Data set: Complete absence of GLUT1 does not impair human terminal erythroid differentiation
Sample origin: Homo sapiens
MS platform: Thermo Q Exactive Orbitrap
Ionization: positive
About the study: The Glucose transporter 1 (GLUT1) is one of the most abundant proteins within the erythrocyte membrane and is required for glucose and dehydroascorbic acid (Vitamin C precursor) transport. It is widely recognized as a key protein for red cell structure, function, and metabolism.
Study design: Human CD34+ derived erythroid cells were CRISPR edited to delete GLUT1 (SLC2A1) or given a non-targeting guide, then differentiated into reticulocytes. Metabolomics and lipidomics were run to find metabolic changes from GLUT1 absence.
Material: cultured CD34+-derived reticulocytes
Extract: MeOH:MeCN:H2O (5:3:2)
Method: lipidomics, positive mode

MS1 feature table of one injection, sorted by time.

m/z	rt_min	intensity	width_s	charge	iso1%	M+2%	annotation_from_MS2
239.1057	0.22	2.4e8	4	-	-	-
308.0906	0.22	1.5e7	4	-	-	-
277.0616	0.24	7.3e7	3	1	8	9
341.0283	0.24	1.3e7	3	1	8	36
241.1543	0.24	1.1e7	7	-	-	-
398.9868	0.24	7.1e6	3	-	-	-
400.9837	0.24	5.2e6	3	-	-	-
414.9607	0.24	3.7e6	3	-	-	-
191.0402	0.24	3.2e6	6	-	-	-
285.0652	0.24	2.9e6	3	-	-	-
416.9577	0.24	2.8e6	3	-	-	-
474.9166	0.24	2.7e6	3	-	-	-
146.1175	0.24	2.3e6	4	-	-	-	C7H16NO2+
203.0525	0.24	1.6e6	3	-	-	-
302.1960	0.24	1.6e6	4	-	-	-
269.0894	0.24	1.3e6	3	-	-	-
202.1801	0.24	1.3e6	5	-	-	-
169.0582	0.24	1.1e6	3	-	-	-
246.1811	0.24	6.9e5	6	-	-	-
390.0104	0.24	6.6e5	7	-	-	-
368.0287	0.24	5.2e5	3	-	-	-
299.0436	0.26	3.0e7	7	1	8	9
236.8834	0.26	5.2e6	4	-	-	-
357.0022	0.26	5.0e6	5	-	-	-
220.9094	0.26	4.6e6	4	-	-	-
238.8805	0.26	3.6e6	4	-	-	-
222.9065	0.26	2.8e6	4	-	-	-
358.9991	0.26	2.0e6	5	-	-	-
261.1305	0.26	1.9e6	5	-	-	-
460.8449	0.26	1.7e6	5	-	-	-
384.9154	0.26	1.3e6	5	-	-	-
217.1046	0.26	1.2e6	6	-	-	-
423.0312	0.26	1.2e6	6	-	-	-
442.8741	0.26	1.1e6	4	-	-	-
372.9762	0.26	1.0e6	5	-	-	-
378.8420	0.26	1.0e6	4	-	-	-
376.8450	0.26	1.0e6	4	-	-	-
207.0141	0.26	9.8e5	6	-	-	-
222.8885	0.26	9.8e5	6	-	-	-
302.9123	0.26	9.1e5	4	-	-	-
